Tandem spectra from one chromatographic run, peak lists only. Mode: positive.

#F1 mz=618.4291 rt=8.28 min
mz,intensity
618.4301,61
616.4565,58
615.9584,83
615.4545,100
610.4344,10
607.4471,12
606.9407,29
602.4644,15
601.4649,8
281.2477,7
227.2004,7
221.1351,8
177.1115,9
133.0866,11

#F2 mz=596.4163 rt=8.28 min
mz,intensity
596.4211,85
594.4462,42
593.9432,100
593.4407,68
587.9041,4
587.4097,8
586.4374,3
585.9391,8
585.4311,18
584.9315,18
221.1334,4
177.1130,9
133.0871,8

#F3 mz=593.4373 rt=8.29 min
mz,intensity
593.4422,100
591.4319,2
587.9054,2
587.4037,4
585.9297,2
585.4307,10
584.9277,13
567.3017,1
458.7806,1
221.1361,1
177.1105,1
155.0956,1
133.0844,6
102.0665,1

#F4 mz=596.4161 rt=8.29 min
mz,intensity
596.4222,95
594.4454,33
593.9409,100
593.4435,83
588.4125,7
587.4080,8
585.9277,6
585.4313,12
584.9267,33
458.7888,6
353.2198,6
177.1109,11
134.0895,8
133.0855,18

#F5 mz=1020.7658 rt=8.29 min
mz,intensity
1020.7729,100
1018.7552,7
1018.6605,6
1017.6608,6
1004.7850,7
1003.7508,7
793.0912,5
763.4088,6
233.1743,6
231.1954,12
175.1318,6
173.1548,9
118.0758,6
107.0878,7

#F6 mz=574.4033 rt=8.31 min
mz,intensity
574.4059,100
572.4324,74
571.9293,72
571.4255,95
565.8965,16
565.3903,17
563.9134,21
563.4159,35
562.9146,40
355.7886,7
317.1734,6
221.1311,8
177.1094,13
133.0855,20

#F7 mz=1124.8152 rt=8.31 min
mz,intensity
1124.8226,100
1122.5172,7
675.4308,6
575.2098,6
475.2347,6
453.2821,6
387.1634,6
325.1313,6
248.1575,6
233.1305,6
232.1207,6
201.1659,6
160.1147,6
133.0852,6

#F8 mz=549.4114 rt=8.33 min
mz,intensity
549.4141,100
543.8753,8
543.3743,6
542.4116,6
541.9005,8
541.4040,21
540.9014,33
512.4043,4
511.3922,5
377.8001,3
341.3397,4
245.1387,4
221.1380,3
133.0854,8

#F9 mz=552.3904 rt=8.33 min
mz,intensity
552.3948,100
550.4166,38
549.9155,96
549.4155,85
544.3762,12
543.8765,18
543.3765,24
542.4031,8
541.9011,21
541.4007,38
540.9018,34
177.1126,13
133.0832,17
102.0684,8

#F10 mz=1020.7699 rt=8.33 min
mz,intensity
1020.7754,100
1018.7729,6
1017.6734,6
1004.7408,4
1003.7676,6
677.4626,5
245.1350,4
231.1947,5
177.0639,4
173.1527,6
151.1104,4
139.0768,4
125.0913,4
115.1108,10

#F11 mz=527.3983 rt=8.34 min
mz,intensity
527.4026,100
525.2820,7
524.3645,10
521.8689,7
521.3630,26
519.8911,16
519.3904,29
518.8876,67
512.4011,7
511.3953,12
245.1380,5
227.1269,10
177.1108,5
133.0845,8

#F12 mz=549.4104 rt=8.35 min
mz,intensity
549.4116,100
544.3971,16
543.8747,14
543.3799,13
540.8994,53
532.4674,14
513.4031,18
512.4031,20
511.3953,25
341.3047,15
296.2048,13
246.1385,13
227.1300,26
133.0839,15

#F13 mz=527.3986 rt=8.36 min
mz,intensity
527.4012,100
521.8698,8
521.3705,25
519.8884,20
519.3898,33
518.8883,76
510.3822,5
494.3828,6
493.3884,11
392.7458,5
227.1282,5
199.1268,5
177.1113,7
133.0874,8

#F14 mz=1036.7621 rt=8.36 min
mz,intensity
1036.7689,100
1034.5989,8
1028.3083,5
779.5107,6
485.3474,5
328.2684,6
302.0710,7
214.1250,6
211.1313,5
191.0960,5
177.1116,5
155.1773,6
133.0821,6
117.0929,6

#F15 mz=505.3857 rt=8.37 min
mz,intensity
505.3875,88
500.3592,11
499.8535,15
499.3529,37
497.8808,43
497.3746,49
496.8739,100
380.7860,12
373.2083,12
355.7914,12
287.1462,9
177.1115,23
133.0843,17
102.0677,11

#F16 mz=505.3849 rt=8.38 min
mz,intensity
505.3883,100
500.3585,6
499.8545,14
499.3529,23
498.3811,11
497.8766,20
497.3783,46
496.8756,71
467.3446,13
427.3035,7
370.7377,5
363.2210,6
362.2229,8
133.0838,7

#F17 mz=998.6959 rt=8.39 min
mz,intensity
998.7070,100
996.7375,9
994.7527,17
993.7402,18
951.4289,8
489.3148,11
485.2290,8
309.2799,8
283.1946,8
221.1492,9
211.1216,8
195.1379,8
167.0792,8
145.1031,8

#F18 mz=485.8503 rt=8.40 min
mz,intensity
485.8507,100
483.8687,33
483.3800,28
477.8413,25
477.3409,54
475.8677,15
475.4035,14
475.3608,49
474.8600,32
351.2007,12
348.7196,12
340.2115,13
211.1302,13
133.0832,16

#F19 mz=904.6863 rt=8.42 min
mz,intensity
904.6916,100
888.6700,2
887.6606,9
843.6287,1
791.1377,1
532.3021,1
397.2425,1
353.2195,2
239.0903,1
227.1287,1
221.1515,2
177.1081,1
135.0839,1
133.0860,2

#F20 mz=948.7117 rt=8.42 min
mz,intensity
948.7165,100
945.6917,15
943.7357,8
931.6744,9
720.5328,8
706.9569,9
381.0962,8
349.0396,9
341.3455,8
337.2330,8
309.2903,9
177.0665,9
143.0816,9
102.0924,9

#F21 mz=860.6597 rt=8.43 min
mz,intensity
860.6661,100
858.6058,1
845.6480,2
844.6461,3
843.6423,6
591.3622,1
519.3622,2
415.2537,2
385.3642,1
341.3395,1
309.1878,1
221.1386,2
133.0867,2
117.0891,1

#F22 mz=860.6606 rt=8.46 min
mz,intensity
860.6646,100
858.5350,2
857.6849,3
857.5906,2
844.6422,5
843.6395,7
799.6217,3
591.3504,2
493.3561,3
365.1991,3
365.1347,3
237.1118,2
177.1125,3
133.0866,5

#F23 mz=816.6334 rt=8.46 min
mz,intensity
816.6407,100
802.6202,2
801.6110,2
800.6204,5
799.6118,11
547.3301,2
429.2445,2
341.3435,2
309.2661,2
309.1873,2
275.2022,2
221.1374,2
177.1120,2
133.0844,2

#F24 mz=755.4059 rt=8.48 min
mz,intensity
753.6182,9
753.5643,10
752.5665,12
752.0695,8
751.5674,13
743.0729,7
366.1362,31
365.1354,100
289.2371,8
283.1579,9
227.1348,7
173.1527,14
163.1122,7
135.0757,8

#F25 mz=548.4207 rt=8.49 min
mz,intensity
548.4246,100
542.8870,20
542.3859,29
540.9123,19
540.4114,25
539.9139,84
298.7376,11
295.2225,29
269.7165,14
231.2003,11
173.1516,20
115.1108,22
115.0762,12
95.0857,11

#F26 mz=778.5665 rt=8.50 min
mz,intensity
778.5735,100
776.6167,5
776.5660,5
776.5464,5
776.5249,6
775.6063,10
774.6204,12
613.4017,5
411.2848,5
269.7152,4
221.1284,4
171.1174,5
149.1300,4
125.0958,4

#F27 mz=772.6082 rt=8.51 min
mz,intensity
772.6136,100
757.5845,4
756.5877,5
755.5895,19
431.3127,4
425.3837,5
386.3690,4
365.1371,6
341.3383,4
337.1011,5
177.1093,7
173.1519,4
125.0002,4
107.0837,4

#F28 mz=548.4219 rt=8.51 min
mz,intensity
548.4248,88
545.3745,14
542.8846,13
542.3889,39
540.9111,13
540.4120,46
539.9106,100
299.2419,13
295.2274,23
277.2128,16
270.2136,14
269.7159,22
173.1527,24
117.0901,26

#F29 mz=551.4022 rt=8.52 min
mz,intensity
551.4048,100
549.4222,38
548.9254,92
548.4246,56
542.8871,20
542.3895,48
540.9102,28
540.4166,49
539.9118,50
533.4532,26
295.2260,34
277.2117,42
214.1561,23
173.1526,64

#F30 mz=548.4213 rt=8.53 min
mz,intensity
548.4236,100
542.8879,9
542.3928,20
540.9112,12
540.4103,23
539.9134,54
309.2277,8
299.2417,8
298.7404,9
295.2286,8
243.1748,9
173.1513,20
117.0901,7
115.1106,15

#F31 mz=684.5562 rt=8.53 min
mz,intensity
684.5621,100
682.4846,3
669.5444,4
668.5402,11
667.5378,23
649.4491,4
424.3726,5
415.2558,5
338.2232,4
324.2893,4
283.1778,4
265.1654,8
221.1326,4
133.0842,5

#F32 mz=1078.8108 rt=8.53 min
mz,intensity
1078.8127,100
1062.8010,7
1061.7928,8
834.6044,8
533.3807,6
404.2791,7
231.1936,11
207.1625,7
195.1156,7
175.1274,11
173.1507,7
161.1275,6
115.1118,6
115.0719,6

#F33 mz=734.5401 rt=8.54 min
mz,intensity
734.5463,100
732.4710,55
731.5735,24
731.4679,100
647.4326,13
427.1760,14
365.1372,13
337.1000,13
327.2461,12
297.2458,11
249.1041,12
197.1342,13
174.1553,12
155.1797,11

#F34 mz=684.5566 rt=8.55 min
mz,intensity
684.5598,100
669.5376,3
668.5375,10
667.5347,28
415.2551,4
397.2544,2
385.3652,2
341.3402,5
309.1892,2
245.1426,2
227.1273,2
221.1375,4
177.1114,3
133.0850,4

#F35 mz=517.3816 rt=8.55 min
mz,intensity
517.3849,100
515.3736,13
482.3951,4
337.0980,4
262.1289,5
261.1456,10
257.1029,5
233.1153,8
222.1584,4
189.1659,6
145.1006,6
126.0537,5
119.0815,4
109.1051,5

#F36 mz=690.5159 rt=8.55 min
mz,intensity
690.5150,100
687.5781,10
687.4739,10
687.4388,7
686.5652,7
670.4895,7
523.4589,7
435.3548,8
416.2426,7
295.0186,7
210.1261,9
207.1224,8
191.1041,7
177.1088,7

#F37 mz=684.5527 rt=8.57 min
mz,intensity
684.5602,100
669.5375,19
668.5352,15
667.5358,39
667.4803,30
574.2706,12
401.2123,19
385.3676,12
383.2034,27
339.1086,14
227.1270,20
177.1091,16
155.0732,11
147.1193,13

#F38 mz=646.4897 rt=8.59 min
mz,intensity
646.4948,100
644.4603,12
643.4371,14
337.1064,15
333.2543,11
315.2380,12
309.2755,20
299.1133,10
275.2415,10
267.1126,12
239.1764,11
218.2024,10
175.1446,13
121.1011,11

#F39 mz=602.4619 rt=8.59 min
mz,intensity
602.4672,100
600.4937,9
599.4769,8
572.4216,7
571.4125,11
398.2534,7
365.1332,14
315.3192,9
309.1993,6
255.2330,8
227.2065,6
161.0921,6
134.0875,6
95.0489,6

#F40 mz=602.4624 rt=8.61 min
mz,intensity
602.4640,100
600.4540,21
584.4829,10
550.4257,10
415.2538,17
393.3333,9
365.1325,23
364.2714,10
295.2339,9
173.1337,9
145.1007,14
141.0722,11
133.1028,10
97.0284,10

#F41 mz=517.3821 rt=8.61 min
mz,intensity
517.3865,100
515.3816,8
514.4089,7
483.3958,6
475.3474,6
303.2123,5
258.1465,5
234.1211,5
223.1675,9
199.1352,5
177.0923,6
109.1010,5
109.0647,5
105.0688,7

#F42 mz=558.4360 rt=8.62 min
mz,intensity
558.4384,100
555.7136,8
541.4092,7
527.3891,11
521.4156,10
509.4531,7
396.3792,7
358.3371,9
265.1797,7
255.2315,7
169.0819,7
141.1123,7
131.0896,7
111.1204,9

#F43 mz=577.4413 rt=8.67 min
mz,intensity
577.4465,100
575.4745,6
571.9207,13
571.4055,10
569.9365,14
569.4365,20
568.9315,32
445.3091,6
365.1400,6
237.1057,7
233.1723,11
231.1972,6
173.1540,18
115.1110,20

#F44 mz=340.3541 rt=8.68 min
mz,intensity
340.3557,100
338.3460,1
338.2965,2
338.1054,14
321.2855,1
191.1784,2
163.0737,23
105.0325,8

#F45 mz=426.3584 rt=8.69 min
mz,intensity
426.3614,100
423.0320,7
379.2939,7
327.2606,6
311.2796,6
269.1948,9
243.2090,7
219.1816,6
214.1541,7
180.9956,7
173.0970,7
149.1398,6
130.9987,7
111.1184,8

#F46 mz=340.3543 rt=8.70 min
mz,intensity
340.3563,100
338.1062,13
317.7034,1
311.7428,1
305.0490,1
255.0796,1
229.1076,1
199.9806,1
184.1736,1
163.1350,1
163.0747,24
114.0887,1
105.0323,4
89.0996,1

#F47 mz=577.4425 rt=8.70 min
mz,intensity
577.4460,100
572.4152,6
571.9110,6
571.4126,12
570.4356,6
569.9344,14
569.4346,24
568.9332,47
337.1060,7
269.7233,7
231.1937,8
173.1536,16
117.0910,7
116.1177,6

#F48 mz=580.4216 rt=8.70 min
mz,intensity
580.4248,100
578.4510,36
577.9495,79
577.4461,72
571.9148,17
571.4078,24
569.4332,46
568.9314,55
269.7179,11
231.1951,15
214.1565,17
173.1531,27
117.0903,10
115.1096,19

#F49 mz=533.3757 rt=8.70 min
mz,intensity
533.3799,100
531.3837,14
516.4707,8
496.4697,9
495.3889,16
429.0932,9
357.0187,7
284.3467,7
284.2928,7
183.0986,7
169.0535,7
153.1285,10
147.1169,9
95.0800,7

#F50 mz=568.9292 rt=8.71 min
mz,intensity
568.9334,100
552.5029,49
407.3029,32
347.2766,39
301.2132,41
298.7352,33
282.2987,25
277.1791,29
251.1841,37
250.2037,28
233.1766,35
175.1354,37
173.1533,97
115.1113,49

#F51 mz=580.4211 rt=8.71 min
mz,intensity
580.4253,100
578.4484,30
577.9474,79
577.4460,52
572.4091,11
571.9143,19
571.4116,16
569.9346,12
569.4329,32
568.9327,27
298.7370,12
243.1711,10
231.1942,11
173.1534,21

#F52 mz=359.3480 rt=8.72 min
mz,intensity
164.0782,17
163.0754,100
106.0336,4
105.0331,35

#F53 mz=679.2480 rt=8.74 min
mz,intensity
677.6048,15
677.5004,12
677.4616,12
676.6081,14
675.4648,8
366.1379,51
365.1360,100
338.1055,7
337.1051,86
336.3612,6
284.2651,8
283.2613,36
131.0851,7
99.0461,6

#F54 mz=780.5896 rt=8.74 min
mz,intensity
780.5920,100
778.6757,10
778.5113,8
778.0958,7
777.5366,9
747.5615,8
369.2573,9
365.1347,18
283.2618,8
255.2320,9
251.1385,10
173.1508,11
117.0893,10
115.1096,10

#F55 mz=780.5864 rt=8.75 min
mz,intensity
780.5926,100
778.6869,10
777.5905,11
776.5549,5
775.5565,5
772.0856,5
365.1342,18
283.2641,10
255.2367,7
233.1714,6
231.1935,7
173.1545,17
117.0895,6
115.1111,11

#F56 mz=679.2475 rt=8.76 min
mz,intensity
677.6024,9
677.4568,7
676.6016,7
675.4728,5
657.5032,5
485.3561,5
367.1411,9
366.1385,26
365.1352,100
348.7687,5
338.1067,15
337.1041,57
283.2626,22
105.0709,6

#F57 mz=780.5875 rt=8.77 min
mz,intensity
780.5897,100
778.5642,8
777.5358,7
772.5689,6
772.0842,7
429.2661,5
366.1369,9
365.1351,23
283.2615,7
233.1701,6
231.1949,5
173.1513,9
117.0909,7
115.1106,10

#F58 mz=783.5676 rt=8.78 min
mz,intensity
783.5727,85
781.5937,77
781.0964,100
780.5957,70
737.5120,8
427.3104,8
371.2383,7
366.1396,10
365.1333,49
338.1136,7
283.2566,8
233.1735,14
231.1907,17
173.1527,31

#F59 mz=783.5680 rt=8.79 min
mz,intensity
783.5729,62
781.5943,78
781.0933,74
780.9538,5
780.5917,100
455.3796,6
366.1371,20
365.1364,47
337.1048,7
283.2565,6
267.2687,5
173.1531,22
117.0896,11
115.1100,9

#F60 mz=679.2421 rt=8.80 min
mz,intensity
677.6133,6
677.4633,6
676.6101,8
676.4736,4
664.4534,5
663.4451,4
409.2109,4
367.1459,4
366.1361,16
365.1349,100
361.2383,4
338.1055,12
337.1032,34
283.2622,6

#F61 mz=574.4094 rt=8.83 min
mz,intensity
574.4135,100
540.4365,16
539.4270,16
370.3398,14
365.1291,25
319.1808,33
317.1728,52
295.1862,14
245.1364,23
241.1928,16
227.1963,26
227.1252,21
171.0995,15
119.0860,16

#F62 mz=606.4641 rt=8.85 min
mz,intensity
606.4670,100
604.5574,8
603.4527,24
600.4293,9
598.4555,8
597.9566,22
591.4973,7
423.3613,17
366.1394,8
365.1308,16
337.1045,12
261.1065,7
173.1515,19
111.0785,7

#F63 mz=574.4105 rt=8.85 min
mz,intensity
574.4136,100
572.4170,15
459.3866,18
365.1323,31
337.0963,16
318.1723,24
317.1698,75
283.2599,15
277.2158,21
228.2132,14
227.1964,17
227.1245,16
183.1045,14
125.1025,14

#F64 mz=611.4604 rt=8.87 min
mz,intensity
608.9376,7
425.3683,6
424.3641,29
423.3608,100
295.2235,5
293.1768,5
285.2206,5
277.2155,9
243.1745,8
231.2026,4
217.1586,4
214.1521,7
149.1328,5
107.0856,6

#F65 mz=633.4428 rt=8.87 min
mz,intensity
633.4502,100
631.4711,16
617.4608,10
596.5051,9
320.1780,10
284.2623,8
283.2656,39
279.2305,12
240.2384,8
224.1662,9
210.1088,9
204.0949,8
189.1714,12
135.0826,8

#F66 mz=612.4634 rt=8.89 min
mz,intensity
609.4455,12
601.4346,9
425.3738,10
424.3618,16
423.3608,100
295.2262,15
293.1834,13
278.2192,14
243.1765,9
214.1553,21
187.1098,11
185.1332,14
173.1529,12
121.1011,9

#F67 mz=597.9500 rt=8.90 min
mz,intensity
597.9531,100
327.7623,17
318.1813,29
317.1710,79
301.2220,17
298.7415,18
295.1888,41
289.2337,14
272.1963,34
269.7196,28
233.1760,14
231.1956,18
173.1531,39
115.1122,35

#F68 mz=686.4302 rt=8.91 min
mz,intensity
686.4350,100
684.8149,12
684.6234,19
683.4733,18
667.4504,14
665.4562,13
651.4795,20
500.9759,14
408.2702,12
397.2226,15
282.2484,12
227.1260,12
139.0463,13
105.0729,12

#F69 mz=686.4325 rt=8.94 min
mz,intensity
686.4358,100
684.6284,25
683.4879,37
666.4537,23
665.4547,24
499.4197,16
441.2060,19
290.7384,14
270.2803,16
238.1445,14
214.1540,26
179.1068,14
179.0802,15
101.0546,14

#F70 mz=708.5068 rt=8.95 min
mz,intensity
708.5100,47
705.4809,6
664.4492,10
663.4556,22
607.3778,6
496.2641,5
495.2663,11
440.2049,10
439.2036,20
384.1429,8
383.1385,18
366.1368,31
365.1346,100
327.0735,13

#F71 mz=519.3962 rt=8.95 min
mz,intensity
519.3943,25
517.3851,100
477.3141,6
430.3995,4
375.2891,4
337.1006,5
265.0469,4
234.1133,5
233.1128,27
232.2024,4
176.0205,4
149.0960,3
145.0959,4
143.0888,4

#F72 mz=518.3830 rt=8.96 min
mz,intensity
518.3893,100
477.3176,18
370.1611,19
358.8427,16
353.1186,19
321.2855,16
233.1126,53
219.1344,26
177.0912,29
151.0981,21
141.1595,16
138.0634,16
115.1124,16
111.0492,19

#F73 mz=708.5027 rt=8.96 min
mz,intensity
708.5092,17
705.5259,5
664.4551,11
663.4577,18
607.3803,5
496.2693,5
495.2657,10
440.2032,9
439.1999,21
383.1387,9
367.1365,5
366.1372,16
365.1352,100
327.0748,10

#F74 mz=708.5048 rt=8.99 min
mz,intensity
708.5095,25
706.5988,5
706.5625,6
705.5023,8
664.4557,18
663.4516,16
495.2613,13
440.2065,9
439.2045,19
383.1413,19
367.1398,13
366.1380,32
365.1346,100
327.0772,6

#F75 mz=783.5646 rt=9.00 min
mz,intensity
783.5698,93
781.5970,49
781.3334,4
781.0929,100
780.5911,85
772.0882,5
473.3589,5
429.2809,5
365.1353,10
231.1956,6
175.1333,4
173.1516,17
117.0907,9
115.1104,8

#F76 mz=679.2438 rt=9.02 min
mz,intensity
664.4555,34
663.4519,100
608.3927,9
495.2651,13
440.2037,11
439.2012,41
383.1386,29
366.1384,12
365.1359,73
338.1058,10
337.1027,40
327.0769,24
284.2626,10
283.2646,11

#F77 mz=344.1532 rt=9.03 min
mz,intensity
341.4046,4
327.2931,5
233.1124,4
208.0908,5
204.0440,4
183.0960,5
164.0804,14
163.0748,100
149.1374,5
139.1098,6
117.0897,4
117.0639,5
106.0396,10
105.0329,29

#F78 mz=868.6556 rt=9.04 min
mz,intensity
868.6602,100
866.6135,13
865.6487,11
865.6002,16
864.6639,15
835.5826,12
785.5508,15
690.6259,15
483.3698,14
365.1274,16
309.2805,11
255.2284,35
239.2351,11
173.1543,35

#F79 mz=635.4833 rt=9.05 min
mz,intensity
635.4897,100
633.4723,8
633.4088,8
632.5800,10
629.4542,7
626.9761,15
619.4318,8
618.4672,6
284.2669,12
283.2612,14
211.0942,7
173.1528,9
117.0900,7
116.1151,7

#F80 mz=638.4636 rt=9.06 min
mz,intensity
638.4688,100
636.4880,74
635.9936,92
635.4897,99
627.9757,21
627.4778,26
626.9783,39
507.3823,11
429.2765,12
387.2260,12
298.7301,15
231.1916,14
173.1520,28
115.1139,16

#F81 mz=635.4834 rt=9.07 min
mz,intensity
635.4892,100
633.5780,7
632.5789,7
632.4827,4
629.4567,6
627.9804,5
627.4786,13
626.9745,11
298.7390,5
283.2603,6
231.1938,4
173.1520,9
117.0912,5
115.1102,9

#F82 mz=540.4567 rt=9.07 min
mz,intensity
540.4547,21
520.5066,15
239.1632,66
222.1556,28
221.1543,54
203.1426,21
193.0854,12
181.1237,14
163.1105,12
152.0774,13
151.0751,100
145.1012,13
119.0851,14
109.0654,23

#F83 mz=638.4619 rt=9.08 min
mz,intensity
638.4673,100
636.4905,40
635.9880,69
635.4883,74
629.9489,9
627.9808,8
627.4756,15
626.9681,12
298.7342,6
269.7136,7
233.1737,6
173.1533,19
117.0882,6
115.1123,9

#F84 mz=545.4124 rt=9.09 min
mz,intensity
545.4147,100
543.3934,15
542.4209,13
393.3885,8
383.3206,18
297.2459,9
283.2481,10
253.2222,9
251.2015,9
177.1010,9
165.1191,9
145.0983,8
119.0816,10
117.0746,9

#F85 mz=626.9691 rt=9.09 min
mz,intensity
626.9715,100
625.1271,19
624.7946,16
623.5214,16
423.3669,21
328.2696,18
298.7382,18
272.1928,27
269.7203,21
241.1979,21
233.1712,20
231.1967,34
173.1533,40
115.1102,31

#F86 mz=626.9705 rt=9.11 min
mz,intensity
626.9755,100
423.3539,31
411.3620,27
347.2219,21
330.2352,37
327.7578,21
298.7426,41
269.7139,49
233.1716,24
231.1935,42
175.1306,26
173.1547,51
117.0884,24
115.1101,46

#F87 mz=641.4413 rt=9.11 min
mz,intensity
641.4467,21
639.4682,16
638.9676,49
638.4680,100
637.9642,75
630.4601,4
629.9574,4
629.4533,6
412.3610,3
411.3594,3
371.2367,3
243.1742,4
214.1545,6
173.1546,7

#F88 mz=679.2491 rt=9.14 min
mz,intensity
677.6024,5
677.4850,3
676.6136,5
676.5226,3
676.4817,5
366.1382,24
365.1347,100
338.1072,12
337.1038,48
284.2637,3
283.2623,9
233.1743,3
175.1328,4
115.1119,3

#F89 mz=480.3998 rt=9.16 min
mz,intensity
337.1054,10
283.1705,7
239.1473,10
180.1085,16
179.1056,100
163.0943,7
162.0998,7
161.0958,30
146.0722,17
144.0894,10
141.1121,21
133.0998,8
111.0433,23
105.0700,11

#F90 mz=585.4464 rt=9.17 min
mz,intensity
583.4282,25
582.4689,10
571.5203,11
412.3644,33
411.3588,100
397.3476,17
319.2503,9
317.1720,10
293.2105,16
279.1893,9
209.1158,13
185.1326,9
117.0736,10
107.0831,8

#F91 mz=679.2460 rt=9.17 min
mz,intensity
677.6101,11
677.5141,9
677.4735,8
676.6110,14
675.4633,5
641.4722,6
640.4304,6
366.1361,30
365.1348,100
338.1055,8
337.1024,54
330.2417,6
283.2610,14
105.0701,6

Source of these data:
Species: Homo sapiens
Acquired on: maXis
Material: skin swab
Project: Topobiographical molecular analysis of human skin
